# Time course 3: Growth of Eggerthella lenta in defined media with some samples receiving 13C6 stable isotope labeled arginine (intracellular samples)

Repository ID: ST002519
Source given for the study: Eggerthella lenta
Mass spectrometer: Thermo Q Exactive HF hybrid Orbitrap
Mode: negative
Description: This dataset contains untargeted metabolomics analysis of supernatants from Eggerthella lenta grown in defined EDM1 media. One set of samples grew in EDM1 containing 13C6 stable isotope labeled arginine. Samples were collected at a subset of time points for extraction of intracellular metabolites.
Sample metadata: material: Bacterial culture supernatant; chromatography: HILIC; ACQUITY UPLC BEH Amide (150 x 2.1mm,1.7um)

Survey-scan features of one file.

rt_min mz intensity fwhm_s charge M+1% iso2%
5.13 112.9857 1.3e6 23 - - -
5.13 117.0194 7.5e5 5 - - -
5.13 116.0354 5.6e5 5 - - -
5.20 61.9884 1.4e6 3 - - -
5.23 116.0354 5.5e5 7 - - -
5.23 254.0157 5.2e5 28 - - -
5.24 91.0038 3.0e6 11 - - -
5.24 61.9883 1.9e6 5 - - -
5.29 61.9883 1.8e6 4 - - -
5.33 61.9883 1.8e6 3 - - -
5.33 116.0354 5.8e5 10 - - -
5.34 160.8422 6.3e5 27 - - -
5.38 61.9883 1.8e6 4 - - -
5.49 61.9883 1.9e6 8 - - -
5.51 116.0354 6.0e5 15 - - -
5.53 309.1017 2.6e5 4 1 11 -
5.54 91.0038 2.6e6 3 - - -
5.61 61.9883 1.9e6 8 - - -
5.69 91.0038 2.9e6 5 - - -
5.69 112.9857 1.1e6 10 - - -
5.77 61.9883 2.0e6 5 - - -
5.77 112.9857 1.1e6 5 - - -
5.79 116.0354 6.4e5 20 - - -
5.85 61.9883 2.0e6 7 - - -
5.90 91.0038 2.6e6 5 - - -
5.90 61.9883 1.9e6 6 - - -
5.97 61.9883 2.1e6 8 - - -
6.01 116.0354 4.9e5 5 - - -
6.06 61.9883 2.1e6 3 - - -
6.07 91.0038 3.0e6 11 - - -
6.09 187.8612 2.5e6 82 1 3 62
6.09 61.9883 2.2e6 4 - - -
6.09 112.9857 1.1e6 23 - - -
6.09 146.9660 9.2e5 82 - - -
6.09 116.0354 5.3e5 9 - - -
6.09 191.8553 2.5e5 82 1 4 -
6.10 61.9884 2.0e6 5 - - -
6.12 61.9883 2.1e6 5 - - -
6.15 61.9883 1.8e6 5 - - -
6.19 146.9389 5.7e5 7 - - -
6.20 267.0738 5.2e5 5 1 11 -
6.22 61.9883 2.1e6 8 - - -
6.30 91.0038 2.8e6 10 - - -
6.38 91.0038 2.9e6 8 - - -
6.38 61.9883 2.2e6 7 - - -
6.40 61.9884 1.6e6 4 - - -
6.40 116.0355 4.4e5 6 - - -
6.44 91.0038 2.5e6 2 - - -
6.45 117.0194 9.1e5 56 - - -
6.45 214.8802 8.9e5 20 1 3 32
6.45 116.0354 6.7e5 7 - - -
6.50 61.9883 1.9e6 4 - - -
6.54 132.8680 1.1e6 82 - - -
6.54 134.8654 1.0e6 71 - - -
6.54 136.8631 3.3e5 70 - - -
6.55 187.8612 5.1e6 19 - - -
6.55 189.8582 3.0e6 19 - - -
6.55 141.8681 4.6e5 19 1 2 55
6.55 191.8553 4.5e5 19 - - -
6.55 170.8709 3.8e5 22 - - -
6.55 185.8658 3.3e5 19 - - -
6.58 205.8398 3.3e6 4 - - -
6.58 91.0038 3.2e6 5 - - -
6.58 207.8369 2.8e6 4 - - -
6.58 209.8339 8.4e5 4 - - -
6.58 94.9252 4.8e5 3 - - -
6.58 161.8499 2.9e5 4 - - -
6.58 215.8686 2.7e5 3 - - -
6.59 315.8336 2.9e5 7 - - -
6.59 197.7967 2.9e5 2 - - -
6.60 255.8225 1.4e7 4 - - -
6.60 257.8195 1.3e7 4 - - -
6.60 259.8164 4.3e6 4 - - -
6.60 256.8222 9.1e5 4 - - -
6.60 258.8191 8.6e5 4 - - -
6.60 253.8270 8.6e5 4 - - -
6.60 219.8455 6.5e5 4 - - -
6.60 299.8663 5.0e5 4 1 8 34
6.60 297.8694 4.8e5 4 - - -
6.60 221.8425 3.7e5 11 - - -
6.60 261.8925 3.0e5 4 - - -
6.61 91.0038 2.9e6 3 - - -
6.61 197.7586 3.9e5 3 - - -
6.62 80.9749 9.8e5 3 - - -
6.63 160.8422 1.5e7 8 - - -
6.63 162.8392 1.4e7 7 1 2 31
6.63 161.8425 3.6e5 8 - - -
6.65 116.0353 1.0e6 4 - - -
6.65 158.8468 9.3e5 8 - - -
6.65 166.8331 4.4e5 6 - - -
6.66 82.9720 5.6e5 5 - - -
6.66 130.0509 3.5e5 6 - - -
6.66 213.8799 3.2e5 6 - - -
6.67 153.8687 1.6e7 5 - - -
6.67 155.8658 1.1e7 5 - - -
6.67 117.0194 6.4e6 3 1 4 -
6.67 128.0354 5.1e6 3 1 5 -
6.67 116.0354 1.9e6 3 1 4 -
6.67 154.8688 1.9e6 5 1 4 62
6.67 157.8628 1.7e6 6 - - -
6.67 158.0823 1.1e6 3 1 9 -
6.67 151.8742 7.9e5 5 - - -
6.67 192.0668 7.2e5 3 1 10 -
6.67 102.0197 6.7e5 3 - - -
6.67 144.0666 5.7e5 4 1 10 -
6.67 142.0510 5.4e5 3 - - -
6.67 260.8162 2.7e5 3 - - -
6.68 197.8081 6.3e7 8 1 2 49
6.68 195.8112 5.1e7 8 - - -
6.68 201.8022 6.9e6 8 1 2 8
6.68 172.8425 3.9e6 6 - - -
6.68 174.8396 3.5e6 6 - - -
6.68 193.8157 2.9e6 8 - - -
6.68 91.0038 2.8e6 3 - - -
6.68 176.8367 1.3e6 6 - - -
6.68 196.8115 1.1e6 8 - - -
6.68 258.8190 8.8e5 3 - - -
6.68 261.8133 5.1e5 6 - - -
6.68 173.8427 5.0e5 5 - - -
6.68 175.8397 4.5e5 6 - - -
6.69 199.7546 3.9e5 7 - - -
6.69 199.8593 2.8e5 3 - - -
6.72 195.8028 3.0e5 8 - - -
6.73 91.0038 3.1e6 5 - - -
6.73 197.8590 7.7e5 8 - - -
6.73 195.8614 6.4e5 8 - - -
6.73 162.8425 4.4e5 4 - - -
6.73 197.7996 3.9e5 8 - - -
6.73 199.8569 3.7e5 8 - - -
6.73 92.9281 3.5e5 5 - - -
6.73 182.8713 2.7e5 7 - - -
6.73 94.9251 2.6e5 4 - - -
6.74 164.8394 4.9e5 5 - - -
6.74 117.9287 2.9e5 5 - - -
6.74 166.8357 2.7e5 4 1 15 41
6.77 207.8369 6.7e6 4 - - -
6.77 205.8398 6.6e6 4 - - -
6.77 100.9336 3.3e6 3 - - -
6.77 115.9207 2.9e6 2 - - -
6.77 117.0194 2.8e6 8 - - -
6.77 116.9286 2.5e6 5 - - -
6.77 209.8339 2.0e6 6 - - -
6.77 136.8917 1.5e6 3 - - -
6.77 163.8975 1.4e6 5 - - -
6.77 215.8686 1.2e6 3 - - -
6.77 217.8657 7.9e5 3 - - -
6.77 125.8732 7.1e5 4 - - -
6.77 119.9076 6.2e5 8 - - -
6.77 163.8470 5.9e5 4 - - -
6.77 161.8499 5.6e5 4 - - -
6.77 108.9020 4.6e5 3 - - -
6.77 165.8945 4.3e5 5 - - -
6.77 203.8445 4.1e5 4 - - -
6.77 127.8702 3.7e5 4 - - -
6.77 110.8990 2.9e5 3 - - -
6.78 134.8948 1.1e7 2 - - -
6.78 100.9337 7.3e6 3 - - -
6.78 144.9235 5.0e6 3 1 1 2
6.78 135.8948 1.3e6 3 - - -
6.78 173.9263 1.2e6 3 - - -
6.78 101.9339 8.5e5 3 - - -
6.78 145.9237 6.2e5 3 - - -
6.78 132.9003 5.7e5 2 - - -
6.78 231.9318 5.2e5 3 - - -
6.78 99.9259 4.1e5 3 - - -
6.78 277.0154 4.1e5 3 1 12 29
6.78 98.9393 3.6e5 2 - - -
6.78 137.8919 3.6e5 3 - - -
6.78 129.9364 3.0e5 3 - - -
6.78 113.9263 2.8e5 3 - - -
6.79 203.0828 8.9e5 3 1 12 -
6.79 116.9209 6.6e5 4 1 7 -
6.80 287.0443 9.5e5 3 1 13 5
6.82 91.0038 2.7e6 4 - - -
6.83 248.0332 4.3e5 4 1 12 6
6.83 128.9858 4.3e5 3 - - -
6.84 164.0718 4.4e6 5 1 9 -
6.87 116.0354 7.9e5 6 - - -
6.87 118.9308 4.5e5 7 - - -
6.88 128.9596 7.7e7 4 1 2 8
6.88 296.8825 6.2e6 4 1 5 20
6.88 212.9211 3.2e6 4 1 3 16
6.88 380.8441 2.9e6 4 1 6 29
6.88 464.8055 1.0e6 4 1 6 37
6.88 548.7672 5.2e5 5 1 8 44
6.91 128.9852 5.3e5 3 - - -
6.93 91.0038 2.6e6 5 - - -
6.93 117.0194 1.3e6 11 - - -
6.94 214.0489 2.5e5 4 - - -
6.96 115.9208 1.4e6 4 - - -
6.96 406.1048 2.7e5 4 1 19 -
6.97 130.0873 6.9e6 7 1 0 -
6.97 131.0907 4.5e5 6 1 3 -
7.02 116.0354 7.2e5 9 - - -
7.02 112.9857 3.6e5 8 - - -
7.06 116.9286 6.8e5 5 - - -
7.06 113.9263 2.6e5 5 - - -
7.07 115.9208 5.5e6 6 - - -
7.07 100.9337 2.4e6 6 - - -
7.07 116.9210 6.2e5 6 - - -
